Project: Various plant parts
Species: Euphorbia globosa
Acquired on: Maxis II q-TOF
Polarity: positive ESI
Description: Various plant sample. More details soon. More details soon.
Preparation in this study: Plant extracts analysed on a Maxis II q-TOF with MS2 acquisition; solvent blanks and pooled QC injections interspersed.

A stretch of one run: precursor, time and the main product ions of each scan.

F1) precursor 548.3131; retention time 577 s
|peak_mz|RelativeIntensity %|
|---:|---:|
|119.085|100|
|120.088|11|
|133.064|13|
|263.128|28|
|295.170|15|
|307.117|6|
|397.199|12|
|411.180|6|
|531.274|37|
|532.278|9|

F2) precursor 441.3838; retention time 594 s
|peak_mz|RelativeIntensity %|
|---:|---:|
|95.085|38|
|135.116|52|
|137.131|42|
|152.120|49|
|191.181|100|
|203.179|49|
|205.124|77|
|207.177|44|
|327.306|92|
|345.314|36|

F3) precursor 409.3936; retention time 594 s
|peak_mz|RelativeIntensity %|
|---:|---:|
|95.085|18|
|109.102|23|
|137.132|22|
|149.131|35|
|163.147|32|
|191.179|100|
|205.196|20|
|217.196|20|
|219.212|28|
|250.180|26|

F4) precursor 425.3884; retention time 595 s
|peak_mz|RelativeIntensity %|
|---:|---:|
|109.101|100|
|110.104|12|
|135.119|6|
|191.179|5|
|203.178|7|
|205.122|30|
|206.126|5|
|217.197|8|
|369.314|4|
|407.369|4|

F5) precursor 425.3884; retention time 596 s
|peak_mz|RelativeIntensity %|
|---:|---:|
|109.101|100|
|110.104|11|
|191.180|5|
|203.181|8|
|205.123|35|
|206.128|6|
|207.173|5|
|217.195|10|
|369.314|5|
|407.365|6|

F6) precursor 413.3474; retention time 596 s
|peak_mz|RelativeIntensity %|
|---:|---:|
|164.106|8|
|182.117|8|
|210.113|100|
|211.117|16|
|228.124|70|
|266.175|71|
|267.180|11|
|284.187|29|
|322.238|8|
|396.311|16|

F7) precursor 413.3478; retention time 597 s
|peak_mz|RelativeIntensity %|
|---:|---:|
|136.113|9|
|182.118|10|
|210.114|100|
|211.119|11|
|228.124|75|
|229.125|12|
|266.176|75|
|267.176|20|
|284.187|26|
|396.313|15|

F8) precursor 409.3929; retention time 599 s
|peak_mz|RelativeIntensity %|
|---:|---:|
|109.099|27|
|137.133|30|
|149.134|51|
|163.147|48|
|189.164|25|
|191.179|100|
|203.178|23|
|205.196|32|
|217.195|33|
|219.212|32|

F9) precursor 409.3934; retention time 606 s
|peak_mz|RelativeIntensity %|
|---:|---:|
|109.101|29|
|123.116|19|
|135.116|27|
|137.131|32|
|149.132|58|
|163.148|34|
|191.180|100|
|205.196|41|
|217.196|37|
|219.210|31|

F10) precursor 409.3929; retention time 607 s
|peak_mz|RelativeIntensity %|
|---:|---:|
|109.101|24|
|135.119|21|
|137.132|19|
|149.132|47|
|163.147|41|
|191.180|100|
|192.186|20|
|205.195|27|
|217.196|36|
|219.209|28|

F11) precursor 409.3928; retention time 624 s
|peak_mz|RelativeIntensity %|
|---:|---:|
|95.083|25|
|109.100|44|
|123.117|29|
|137.131|33|
|149.133|53|
|163.148|35|
|191.181|100|
|205.196|24|
|217.196|30|
|219.213|24|

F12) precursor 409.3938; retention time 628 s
|peak_mz|RelativeIntensity %|
|---:|---:|
|121.101|23|
|123.116|22|
|135.117|26|
|137.131|34|
|149.132|49|
|163.148|31|
|191.180|100|
|205.197|26|
|217.196|37|
|219.212|29|

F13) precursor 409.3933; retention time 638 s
|peak_mz|RelativeIntensity %|
|---:|---:|
|95.085|23|
|109.101|25|
|137.131|17|
|149.133|43|
|163.150|40|
|191.180|100|
|203.178|25|
|205.196|37|
|217.196|28|
|219.211|34|

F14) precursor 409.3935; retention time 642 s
|peak_mz|RelativeIntensity %|
|---:|---:|
|95.086|25|
|109.101|40|
|137.132|23|
|149.132|50|
|163.149|38|
|189.163|23|
|191.180|100|
|205.195|25|
|217.195|29|
|219.210|35|

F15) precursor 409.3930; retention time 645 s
|peak_mz|RelativeIntensity %|
|---:|---:|
|95.085|21|
|109.100|33|
|137.133|27|
|149.132|50|
|163.148|42|
|191.179|100|
|203.179|25|
|205.196|32|
|217.195|28|
|219.211|34|

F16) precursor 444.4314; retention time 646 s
|peak_mz|RelativeIntensity %|
|---:|---:|
|95.084|11|
|109.101|13|
|149.132|11|
|163.148|14|
|191.180|39|
|219.209|35|
|409.381|53|
|410.388|15|
|427.393|100|
|428.397|27|

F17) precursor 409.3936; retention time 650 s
|peak_mz|RelativeIntensity %|
|---:|---:|
|109.100|28|
|123.116|20|
|135.116|19|
|137.133|25|
|149.132|45|
|163.148|39|
|191.180|100|
|205.195|27|
|217.196|31|
|219.210|36|

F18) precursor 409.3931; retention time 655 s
|peak_mz|RelativeIntensity %|
|---:|---:|
|109.101|33|
|135.116|18|
|137.131|31|
|149.132|43|
|163.148|32|
|191.180|100|
|203.180|19|
|205.197|20|
|217.196|26|
|219.210|36|

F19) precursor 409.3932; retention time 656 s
|peak_mz|RelativeIntensity %|
|---:|---:|
|95.084|24|
|109.100|37|
|123.116|19|
|137.131|21|
|149.133|41|
|163.148|31|
|191.180|100|
|205.197|35|
|217.195|24|
|219.212|33|

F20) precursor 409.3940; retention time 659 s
|peak_mz|RelativeIntensity %|
|---:|---:|
|109.100|23|
|135.117|22|
|137.132|25|
|149.132|46|
|163.148|41|
|191.180|100|
|192.184|19|
|205.196|37|
|217.195|24|
|219.211|32|

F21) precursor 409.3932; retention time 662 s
|peak_mz|RelativeIntensity %|
|---:|---:|
|109.099|27|
|123.116|23|
|135.117|30|
|137.131|27|
|149.132|47|
|163.148|26|
|191.179|100|
|205.194|29|
|217.194|35|
|219.212|32|

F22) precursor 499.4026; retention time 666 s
|peak_mz|RelativeIntensity %|
|---:|---:|
|109.100|7|
|153.124|11|
|165.089|100|
|166.098|9|
|289.219|14|
|423.333|22|
|424.327|9|
|440.332|11|
|441.338|55|
|442.343|8|

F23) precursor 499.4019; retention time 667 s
|peak_mz|RelativeIntensity %|
|---:|---:|
|153.126|17|
|165.091|91|
|289.218|20|
|289.254|14|
|423.328|25|
|439.315|10|
|440.325|12|
|441.337|100|
|442.343|12|
|497.364|8|

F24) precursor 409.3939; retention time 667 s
|peak_mz|RelativeIntensity %|
|---:|---:|
|95.086|21|
|109.100|20|
|123.117|21|
|137.132|26|
|149.133|42|
|163.148|30|
|191.180|100|
|205.197|22|
|217.196|18|
|219.213|25|

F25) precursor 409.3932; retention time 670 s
|peak_mz|RelativeIntensity %|
|---:|---:|
|95.085|24|
|109.101|31|
|135.117|24|
|137.132|27|
|149.132|61|
|163.148|44|
|191.180|100|
|205.195|43|
|217.197|31|
|219.211|30|

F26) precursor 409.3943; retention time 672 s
|peak_mz|RelativeIntensity %|
|---:|---:|
|95.085|34|
|109.101|27|
|123.116|25|
|137.132|27|
|149.133|50|
|163.148|41|
|191.180|100|
|205.197|38|
|217.196|28|
|219.210|37|

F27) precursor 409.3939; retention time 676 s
|peak_mz|RelativeIntensity %|
|---:|---:|
|95.085|19|
|109.101|31|
|137.132|41|
|149.132|47|
|163.148|37|
|189.164|18|
|191.180|100|
|205.197|34|
|217.197|37|
|219.211|33|

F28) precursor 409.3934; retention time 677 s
|peak_mz|RelativeIntensity %|
|---:|---:|
|95.086|28|
|109.101|36|
|123.117|25|
|137.131|30|
|149.132|48|
|163.147|32|
|191.179|100|
|205.196|45|
|217.194|39|
|219.211|31|

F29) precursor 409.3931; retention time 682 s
|peak_mz|RelativeIntensity %|
|---:|---:|
|95.084|20|
|109.100|22|
|137.131|24|
|149.132|37|
|163.149|30|
|191.180|100|
|203.179|18|
|205.195|36|
|217.197|23|
|219.211|30|

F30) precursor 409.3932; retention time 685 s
|peak_mz|RelativeIntensity %|
|---:|---:|
|109.100|26|
|135.116|26|
|137.133|32|
|149.132|44|
|163.148|44|
|191.179|100|
|203.179|22|
|205.195|39|
|217.194|42|
|219.211|38|

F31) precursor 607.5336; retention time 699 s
|peak_mz|RelativeIntensity %|
|---:|---:|
|137.132|15|
|149.133|19|
|163.147|11|
|189.164|11|
|191.180|38|
|205.196|27|
|217.195|21|
|219.215|18|
|409.384|100|
|410.385|14|

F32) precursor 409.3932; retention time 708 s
|peak_mz|RelativeIntensity %|
|---:|---:|
|109.101|29|
|123.115|31|
|135.116|27|
|137.132|34|
|149.132|50|
|163.148|41|
|191.180|100|
|205.196|33|
|217.195|31|
|219.212|29|

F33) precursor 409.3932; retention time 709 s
|peak_mz|RelativeIntensity %|
|---:|---:|
|95.085|21|
|109.100|27|
|137.132|34|
|149.132|47|
|163.148|35|
|191.180|100|
|203.179|20|
|205.195|40|
|217.195|27|
|219.210|31|

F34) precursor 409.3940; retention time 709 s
|peak_mz|RelativeIntensity %|
|---:|---:|
|109.101|36|
|123.116|29|
|135.116|25|
|137.132|41|
|149.133|52|
|163.148|38|
|191.180|100|
|205.195|37|
|217.195|32|
|219.211|33|

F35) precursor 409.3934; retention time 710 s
|peak_mz|RelativeIntensity %|
|---:|---:|
|95.085|19|
|109.101|31|
|135.117|18|
|137.132|38|
|149.132|43|
|163.147|33|
|191.180|100|
|205.196|31|
|217.195|26|
|219.210|21|

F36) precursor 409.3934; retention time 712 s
|peak_mz|RelativeIntensity %|
|---:|---:|
|95.085|31|
|109.100|34|
|123.116|26|
|137.132|33|
|149.132|57|
|163.149|43|
|191.179|100|
|205.196|38|
|217.195|30|
|219.210|31|

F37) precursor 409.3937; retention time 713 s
|peak_mz|RelativeIntensity %|
|---:|---:|
|95.085|25|
|109.101|33|
|123.116|24|
|137.132|33|
|149.132|50|
|163.150|29|
|191.180|100|
|205.195|32|
|217.195|27|
|219.211|36|

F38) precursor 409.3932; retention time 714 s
|peak_mz|RelativeIntensity %|
|---:|---:|
|95.085|26|
|109.101|33|
|123.116|28|
|137.132|32|
|149.132|58|
|163.148|40|
|191.180|100|
|205.196|31|
|217.196|38|
|219.210|31|

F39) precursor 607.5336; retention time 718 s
|peak_mz|RelativeIntensity %|
|---:|---:|
|109.100|12|
|149.132|17|
|163.149|23|
|191.180|60|
|203.178|12|
|205.196|22|
|217.196|23|
|219.212|14|
|409.382|100|
|410.385|20|

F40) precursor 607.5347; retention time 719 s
|peak_mz|RelativeIntensity %|
|---:|---:|
|95.088|12|
|109.101|12|
|137.135|12|
|149.132|23|
|191.178|30|
|203.180|13|
|205.196|24|
|217.194|21|
|409.383|100|
|410.385|21|

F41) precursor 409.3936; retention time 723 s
|peak_mz|RelativeIntensity %|
|---:|---:|
|95.085|27|
|109.100|29|
|135.116|23|
|137.133|33|
|149.132|55|
|163.148|42|
|191.180|100|
|205.194|34|
|217.196|36|
|219.211|39|

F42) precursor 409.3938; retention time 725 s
|peak_mz|RelativeIntensity %|
|---:|---:|
|95.084|21|
|109.101|26|
|137.133|39|
|149.133|41|
|163.148|38|
|191.180|100|
|203.180|19|
|205.196|35|
|217.196|25|
|219.211|30|

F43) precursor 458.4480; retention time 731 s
|peak_mz|RelativeIntensity %|
|---:|---:|
|123.117|26|
|149.132|28|
|163.148|27|
|191.181|60|
|219.212|26|
|233.227|58|
|423.399|86|
|424.402|25|
|441.410|100|
|442.411|32|

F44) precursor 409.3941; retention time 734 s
|peak_mz|RelativeIntensity %|
|---:|---:|
|95.085|27|
|109.101|34|
|123.116|25|
|137.132|40|
|149.132|47|
|163.148|42|
|191.180|100|
|205.196|34|
|217.196|30|
|219.211|37|

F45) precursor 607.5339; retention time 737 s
|peak_mz|RelativeIntensity %|
|---:|---:|
|95.083|8|
|123.116|9|
|137.133|8|
|149.132|18|
|189.165|11|
|191.179|42|
|205.193|18|
|217.196|11|
|409.383|100|
|410.388|15|

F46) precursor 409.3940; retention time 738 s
|peak_mz|RelativeIntensity %|
|---:|---:|
|95.085|29|
|109.100|36|
|123.117|26|
|137.133|37|
|149.133|54|
|163.148|39|
|191.180|100|
|205.197|28|
|217.195|35|
|219.211|32|

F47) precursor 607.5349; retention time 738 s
|peak_mz|RelativeIntensity %|
|---:|---:|
|95.085|10|
|109.100|11|
|137.133|13|
|149.132|26|
|163.148|11|
|191.179|38|
|205.196|16|
|217.197|19|
|409.382|100|
|410.388|18|

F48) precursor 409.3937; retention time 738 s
|peak_mz|RelativeIntensity %|
|---:|---:|
|95.084|32|
|109.101|35|
|123.117|25|
|137.133|38|
|149.132|53|
|163.147|45|
|191.180|100|
|205.196|26|
|217.196|40|
|219.210|30|

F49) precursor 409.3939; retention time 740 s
|peak_mz|RelativeIntensity %|
|---:|---:|
|95.085|23|
|109.100|23|
|123.116|23|
|137.133|38|
|149.132|48|
|163.148|36|
|191.180|100|
|205.196|29|
|217.194|27|
|219.210|34|

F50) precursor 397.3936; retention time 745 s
|peak_mz|RelativeIntensity %|
|---:|---:|
|123.114|36|
|135.114|60|
|147.120|68|
|161.133|100|
|175.149|40|
|203.178|35|
|215.183|38|
|257.228|31|
|287.273|31|
|337.266|29|

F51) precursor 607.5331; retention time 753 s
|peak_mz|RelativeIntensity %|
|---:|---:|
|109.101|9|
|137.133|10|
|149.130|11|
|163.150|8|
|189.163|7|
|191.180|39|
|205.195|17|
|217.193|18|
|409.383|100|
|410.388|18|

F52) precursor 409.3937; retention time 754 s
|peak_mz|RelativeIntensity %|
|---:|---:|
|95.085|29|
|109.100|31|
|123.117|25|
|137.132|36|
|149.132|47|
|163.148|41|
|191.180|100|
|205.195|39|
|217.195|31|
|219.211|31|

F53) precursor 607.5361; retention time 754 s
|peak_mz|RelativeIntensity %|
|---:|---:|
|95.085|10|
|109.100|14|
|137.133|16|
|149.133|27|
|163.147|12|
|191.179|42|
|205.195|16|
|217.195|26|
|409.380|100|
|410.389|15|

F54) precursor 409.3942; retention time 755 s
|peak_mz|RelativeIntensity %|
|---:|---:|
|95.085|32|
|109.100|37|
|135.117|24|
|137.132|47|
|149.132|51|
|163.149|35|
|191.180|100|
|205.196|39|
|217.196|32|
|219.212|30|

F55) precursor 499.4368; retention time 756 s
|peak_mz|RelativeIntensity %|
|---:|---:|
|223.097|15|
|241.108|100|
|242.111|15|
|353.234|7|
|371.245|6|
|439.361|9|
|441.371|8|
|481.350|7|
|483.367|32|
|497.393|6|

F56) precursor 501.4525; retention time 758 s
|peak_mz|RelativeIntensity %|
|---:|---:|
|241.107|100|
|242.112|13|
|353.236|16|
|371.242|10|
|423.363|13|
|425.385|18|
|439.353|13|
|461.344|9|
|483.364|21|
|484.373|12|

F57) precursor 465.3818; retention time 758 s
|peak_mz|RelativeIntensity %|
|---:|---:|
|81.070|2|
|165.092|8|
|407.311|3|
|421.794|3|
|429.375|3|
|457.271|2|
|463.353|100|
|463.421|2|
|463.450|3|

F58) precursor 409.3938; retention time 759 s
|peak_mz|RelativeIntensity %|
|---:|---:|
|95.085|32|
|109.101|39|
|123.116|28|
|137.132|52|
|149.132|62|
|163.149|38|
|191.180|100|
|205.196|36|
|217.196|39|
|219.210|39|

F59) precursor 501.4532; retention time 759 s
|peak_mz|RelativeIntensity %|
|---:|---:|
|109.104|48|
|137.133|34|
|163.145|32|
|193.158|32|
|241.108|100|
|423.365|67|
|443.372|41|
|461.341|31|
|483.363|34|
|499.420|47|

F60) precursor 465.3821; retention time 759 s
|peak_mz|RelativeIntensity %|
|---:|---:|
|73.031|4|
|165.093|27|
|308.231|3|
|405.759|4|
|458.991|4|
|463.356|100|

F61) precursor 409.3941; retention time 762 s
|peak_mz|RelativeIntensity %|
|---:|---:|
|95.086|22|
|109.101|32|
|123.117|24|
|137.132|36|
|149.133|51|
|163.148|35|
|191.180|100|
|205.194|36|
|217.195|30|
|219.212|31|

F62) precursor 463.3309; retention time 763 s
|peak_mz|RelativeIntensity %|
|---:|---:|
|109.102|19|
|151.157|11|
|161.138|12|
|163.147|20|
|191.175|25|
|217.198|12|
|426.380|11|
|445.377|11|
|461.339|100|
|461.454|10|

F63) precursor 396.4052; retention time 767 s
|peak_mz|RelativeIntensity %|
|---:|---:|
|97.100|3|
|142.122|6|
|163.148|2|
|184.169|3|
|303.304|5|
|321.315|13|
|338.342|100|
|339.344|13|

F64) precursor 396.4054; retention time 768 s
|peak_mz|RelativeIntensity %|
|---:|---:|
|83.085|3|
|95.086|2|
|97.102|3|
|111.119|2|
|142.122|4|
|149.133|2|
|303.306|5|
|321.316|14|
|338.343|100|
|339.346|16|

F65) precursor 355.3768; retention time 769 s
|peak_mz|RelativeIntensity %|
|---:|---:|
|97.100|6|
|111.116|4|
|128.107|4|
|135.116|4|
|149.132|3|
|303.306|10|
|321.315|21|
|322.318|5|
|338.342|100|
|339.344|26|

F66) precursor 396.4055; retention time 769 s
|peak_mz|RelativeIntensity %|
|---:|---:|
|97.101|3|
|303.305|6|
|321.315|16|
|338.342|100|
|339.346|16|

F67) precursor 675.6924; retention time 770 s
|peak_mz|RelativeIntensity %|
|---:|---:|
|97.100|2|
|111.116|2|
|303.306|3|
|321.315|16|
|322.319|4|
|338.343|100|
|339.346|28|
|340.349|4|

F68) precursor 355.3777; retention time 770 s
|peak_mz|RelativeIntensity %|
|---:|---:|
|83.085|5|
|97.101|6|
|111.117|4|
|114.091|4|
|128.108|3|
|303.305|11|
|321.316|23|
|322.319|5|
|338.343|100|
|339.344|27|

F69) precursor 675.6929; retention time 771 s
|peak_mz|RelativeIntensity %|
|---:|---:|
|97.100|2|
|111.117|2|
|303.306|4|
|321.316|14|
|322.320|4|
|338.343|100|
|339.345|25|
|340.350|3|

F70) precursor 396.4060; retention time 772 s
|peak_mz|RelativeIntensity %|
|---:|---:|
|83.084|3|
|97.100|4|
|109.101|2|
|135.116|2|
|142.123|2|
|226.218|2|
|303.305|7|
|321.316|18|
|338.342|100|
|339.345|14|

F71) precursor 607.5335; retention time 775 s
|peak_mz|RelativeIntensity %|
|---:|---:|
|95.084|11|
|109.099|12|
|123.115|11|
|135.116|8|
|149.133|14|
|191.180|33|
|205.196|16|
|217.197|12|
|409.381|100|
|410.389|19|

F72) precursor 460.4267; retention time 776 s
|peak_mz|RelativeIntensity %|
|---:|---:|
|165.092|51|
|177.165|23|
|191.179|16|
|203.180|18|
|407.366|39|
|423.324|13|
|425.379|100|
|426.383|38|
|443.387|51|
|444.388|19|

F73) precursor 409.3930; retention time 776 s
|peak_mz|RelativeIntensity %|
|---:|---:|
|109.101|34|
|123.116|30|
|135.117|26|
|137.133|43|
|149.132|61|
|163.147|33|
|191.180|100|
|205.196|36|
|217.196|32|
|219.211|39|

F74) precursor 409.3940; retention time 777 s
|peak_mz|RelativeIntensity %|
|---:|---:|
|95.085|26|
|109.101|29|
|135.116|22|
|137.133|48|
|149.132|49|
|163.148|38|
|191.180|100|
|205.195|35|
|217.195|23|
|219.210|36|

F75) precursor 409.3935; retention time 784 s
|peak_mz|RelativeIntensity %|
|---:|---:|
|95.084|21|
|109.100|23|
|137.131|37|
|149.132|36|
|163.149|31|
|167.071|56|
|191.180|100|
|205.194|34|
|217.195|33|
|219.210|25|

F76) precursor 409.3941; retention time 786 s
|peak_mz|RelativeIntensity %|
|---:|---:|
|95.085|23|
|109.101|30|
|123.116|24|
|137.132|51|
|149.132|48|
|163.147|44|
|191.180|100|
|205.195|32|
|219.210|35|
|347.291|21|

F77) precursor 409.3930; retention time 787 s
|peak_mz|RelativeIntensity %|
|---:|---:|
|95.085|23|
|109.101|40|
|137.132|45|
|149.132|54|
|163.148|49|
|191.180|100|
|203.179|23|
|205.197|37|
|217.196|49|
|219.210|39|

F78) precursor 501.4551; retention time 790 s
|peak_mz|RelativeIntensity %|
|---:|---:|
|135.122|15|
|153.131|21|
|191.178|14|
|231.213|12|
|407.367|31|
|423.321|18|
|425.381|100|
|426.374|14|
|467.390|13|
|483.343|14|

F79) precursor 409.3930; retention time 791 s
|peak_mz|RelativeIntensity %|
|---:|---:|
|95.085|33|
|109.101|43|
|135.117|27|
|137.132|40|
|149.133|42|
|163.150|31|
|191.179|100|
|205.196|32|
|217.197|31|
|219.210|36|

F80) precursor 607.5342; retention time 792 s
|peak_mz|RelativeIntensity %|
|---:|---:|
|95.085|19|
|109.100|16|
|149.132|23|
|163.150|13|
|191.180|46|
|203.180|15|
|205.195|17|
|217.198|21|
|409.381|100|
|410.385|23|

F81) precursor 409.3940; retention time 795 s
|peak_mz|RelativeIntensity %|
|---:|---:|
|95.085|31|
|109.100|49|
|123.117|24|
|137.133|41|
|149.132|43|
|163.151|34|
|191.180|100|
|205.196|24|
|217.194|27|
|219.211|38|

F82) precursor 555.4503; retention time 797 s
|peak_mz|RelativeIntensity %|
|---:|---:|
|190.125|4|
|208.132|3|
|234.112|4|
|236.128|22|
|237.131|3|
|252.123|4|
|254.139|100|
|255.143|19|
|366.263|7|
|478.388|2|

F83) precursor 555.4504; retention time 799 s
|peak_mz|RelativeIntensity %|
|---:|---:|
|190.123|4|
|208.134|4|
|218.117|3|
|236.129|24|
|237.132|4|
|252.123|3|
|254.140|100|
|255.143|18|
|256.145|3|
|366.264|9|

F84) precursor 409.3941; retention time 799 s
|peak_mz|RelativeIntensity %|
|---:|---:|
|109.100|41|
|123.117|24|
|135.117|24|
|137.132|40|
|149.132|51|
|163.148|38|
|191.179|100|
|205.197|31|
|217.195|37|
|219.211|37|

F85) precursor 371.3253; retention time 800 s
|peak_mz|RelativeIntensity %|
|---:|---:|
|71.086|4|
|101.058|14|
|111.045|28|
|127.040|9|
|129.054|100|
|147.065|48|
|241.176|4|
|259.188|4|
|268.263|8|
|369.426|6|

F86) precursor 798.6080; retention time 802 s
|peak_mz|RelativeIntensity %|
|---:|---:|
|113.132|28|
|149.024|100|
|150.027|10|
|167.034|44|
|168.038|4|
|261.149|11|
|279.159|32|
|280.163|5|
|391.285|91|
|392.288|25|

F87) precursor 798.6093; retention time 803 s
|peak_mz|RelativeIntensity %|
|---:|---:|
|113.132|28|
|149.024|100|
|150.027|9|
|167.035|41|
|168.038|3|
|261.149|13|
|279.160|32|
|280.162|5|
|391.285|96|
|392.288|25|

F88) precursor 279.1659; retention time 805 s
|peak_mz|RelativeIntensity %|
|---:|---:|
|149.023|100|
|150.024|7|
|167.035|10|
|233.133|3|

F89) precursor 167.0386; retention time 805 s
|peak_mz|RelativeIntensity %|
|---:|---:|
|107.069|4|
|119.058|3|
|124.087|21|
|128.077|3|
|149.023|100|
|149.072|3|
|150.027|7|
|150.060|3|
|151.012|7|
|167.035|9|

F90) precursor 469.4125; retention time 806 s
|peak_mz|RelativeIntensity %|
|---:|---:|
|113.132|6|
|210.113|100|
|211.116|14|
|228.124|86|
|229.126|11|
|322.237|24|
|340.248|21|
|341.251|5|
|452.372|23|
|453.376|8|

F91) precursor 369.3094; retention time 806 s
|peak_mz|RelativeIntensity %|
|---:|---:|
|99.043|17|
|100.048|2|
|127.039|100|
|128.040|7|
|129.046|4|
|145.051|24|
|146.051|3|
|257.174|5|

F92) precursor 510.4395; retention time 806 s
|peak_mz|RelativeIntensity %|
|---:|---:|
|109.100|6|
|113.096|5|
|149.133|7|
|222.134|5|
|228.125|11|
|268.264|5|
|299.299|15|
|401.842|6|
|491.405|9|
|508.541|100|

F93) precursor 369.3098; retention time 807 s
|peak_mz|RelativeIntensity %|
|---:|---:|
|71.085|3|
|99.043|20|
|113.131|2|
|127.039|100|
|128.041|6|
|145.050|24|
|257.174|6|

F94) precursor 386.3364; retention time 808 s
|peak_mz|RelativeIntensity %|
|---:|---:|
|99.043|12|
|113.131|5|
|127.039|100|
|128.042|8|
|145.050|44|
|239.162|4|
|257.175|17|
|258.178|3|
|369.298|7|
|370.302|2|

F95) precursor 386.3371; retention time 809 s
|peak_mz|RelativeIntensity %|
|---:|---:|
|99.043|12|
|113.132|6|
|127.039|100|
|128.042|7|
|145.050|48|
|146.052|4|
|239.163|5|
|257.175|16|
|258.175|3|
|369.300|7|

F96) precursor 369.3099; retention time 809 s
|peak_mz|RelativeIntensity %|
|---:|---:|
|99.044|20|
|113.132|3|
|127.039|100|
|128.042|8|
|145.050|29|
|146.054|2|
|257.174|3|

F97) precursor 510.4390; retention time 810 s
|peak_mz|RelativeIntensity %|
|---:|---:|
|86.096|5|
|210.116|7|
|228.122|9|
|228.168|5|
|391.288|11|
|467.385|8|
|491.412|11|
|508.346|5|
|508.384|6|
|508.544|100|

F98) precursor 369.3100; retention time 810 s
|peak_mz|RelativeIntensity %|
|---:|---:|
|71.083|2|
|99.044|18|
|127.039|100|
|128.041|7|
|145.049|22|
|257.177|6|

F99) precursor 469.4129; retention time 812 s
|peak_mz|RelativeIntensity %|
|---:|---:|
|113.131|8|
|182.119|6|
|210.113|100|
|211.115|12|
|228.123|79|
|229.126|10|
|322.237|16|
|340.247|19|
|452.374|24|
|453.375|7|

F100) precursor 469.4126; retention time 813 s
|peak_mz|RelativeIntensity %|
|---:|---:|
|113.131|10|
|182.117|7|
|208.098|10|
|210.112|100|
|211.115|16|
|228.124|88|
|229.127|11|
|322.238|21|
|340.248|19|
|452.372|16|

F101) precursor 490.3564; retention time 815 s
|peak_mz|RelativeIntensity %|
|---:|---:|
|361.194|2|
|417.257|14|
|418.261|3|
|453.370|5|
|454.381|2|
|473.318|100|
|474.320|30|
|475.331|4|
|475.400|4|

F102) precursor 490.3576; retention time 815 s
|peak_mz|RelativeIntensity %|
|---:|---:|
|417.255|15|
|418.260|4|
|453.369|4|
|473.317|100|
|473.391|4|
|474.320|37|
|475.325|5|
|475.396|4|

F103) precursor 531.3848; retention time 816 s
|peak_mz|RelativeIntensity %|
|---:|---:|
|245.153|5|
|254.199|5|
|409.384|7|
|411.217|5|
|417.254|20|
|435.376|6|
|436.366|10|
|453.362|10|
|473.316|100|
|473.406|6|

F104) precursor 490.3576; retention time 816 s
|peak_mz|RelativeIntensity %|
|---:|---:|
|361.188|3|
|417.254|16|
|418.256|4|
|453.372|3|
|473.318|100|
|474.319|36|
|475.321|4|
|475.400|2|

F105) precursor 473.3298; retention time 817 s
|peak_mz|RelativeIntensity %|
|---:|---:|
|171.066|6|
|191.179|5|
|203.178|5|
|361.192|33|
|362.197|10|
|413.261|13|
|414.273|5|
|417.255|100|
|417.304|10|
|418.260|22|

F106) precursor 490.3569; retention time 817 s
|peak_mz|RelativeIntensity %|
|---:|---:|
|361.191|3|
|417.255|17|
|418.257|3|
|453.371|3|
|473.318|100|
|474.321|31|
|475.326|3|
|475.406|3|

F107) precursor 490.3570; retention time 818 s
|peak_mz|RelativeIntensity %|
|---:|---:|
|417.253|12|
|418.257|3|
|453.367|4|
|473.317|100|
|474.320|30|
|475.321|5|
|475.399|4|

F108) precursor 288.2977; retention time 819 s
|peak_mz|RelativeIntensity %|
|---:|---:|
|97.118|5|
|103.077|6|
|131.103|3|
|167.144|4|
|223.117|5|
|237.911|12|
|239.905|3|
|271.264|100|
|271.301|6|
|272.264|19|

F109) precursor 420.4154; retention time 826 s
|peak_mz|RelativeIntensity %|
|---:|---:|
|71.083|4|
|89.059|27|
|107.069|4|
|133.086|22|
|151.097|92|
|152.101|7|
|165.090|4|
|403.377|100|
|404.380|27|
|405.384|6|

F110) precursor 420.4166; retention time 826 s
|peak_mz|RelativeIntensity %|
|---:|---:|
|85.099|5|
|89.059|37|
|133.085|23|
|151.096|95|
|152.101|5|
|165.090|4|
|341.340|4|
|403.378|100|
|404.382|27|
|405.380|4|

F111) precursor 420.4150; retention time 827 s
|peak_mz|RelativeIntensity %|
|---:|---:|
|71.085|3|
|89.059|25|
|107.069|4|
|133.085|19|
|151.097|75|
|152.098|7|
|403.379|100|
|404.382|25|
|405.383|4|
|420.411|3|

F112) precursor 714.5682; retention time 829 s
|peak_mz|RelativeIntensity %|
|---:|---:|
|262.255|75|
|263.258|15|
|272.259|10|
|516.476|48|
|517.482|21|
|518.491|11|
|534.487|100|
|535.492|36|
|696.541|81|
|697.545|32|

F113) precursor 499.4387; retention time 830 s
|peak_mz|RelativeIntensity %|
|---:|---:|
|88.073|69|
|109.100|71|
|153.132|44|
|217.193|43|
|254.247|100|
|255.258|44|
|423.362|88|
|441.345|45|
|483.375|42|
|497.381|93|

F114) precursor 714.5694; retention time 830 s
|peak_mz|RelativeIntensity %|
|---:|---:|
|262.254|70|
|263.257|17|
|280.263|9|
|516.476|56|
|517.481|19|
|518.490|9|
|534.487|100|
|535.492|41|
|696.541|80|
|697.542|35|

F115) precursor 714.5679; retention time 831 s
|peak_mz|RelativeIntensity %|
|---:|---:|
|262.253|62|
|263.256|9|
|504.477|9|
|516.478|52|
|517.483|20|
|518.494|9|
|534.489|100|
|535.490|34|
|696.540|76|
|697.543|29|

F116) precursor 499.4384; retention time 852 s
|peak_mz|RelativeIntensity %|
|---:|---:|
|191.179|34|
|217.197|21|
|223.169|15|
|231.212|15|
|299.276|15|
|423.363|64|
|425.373|23|
|441.374|100|
|483.384|83|
|484.379|16|

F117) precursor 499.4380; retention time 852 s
|peak_mz|RelativeIntensity %|
|---:|---:|
|191.180|78|
|203.180|31|
|217.193|18|
|407.366|25|
|423.365|40|
|425.381|26|
|441.373|100|
|465.371|14|
|483.385|49|
|497.384|24|

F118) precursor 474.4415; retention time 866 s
|peak_mz|RelativeIntensity %|
|---:|---:|
|123.117|19|
|149.133|19|
|163.148|18|
|193.196|14|
|219.213|18|
|231.211|12|
|421.383|63|
|422.385|16|
|439.394|100|
|440.397|42|
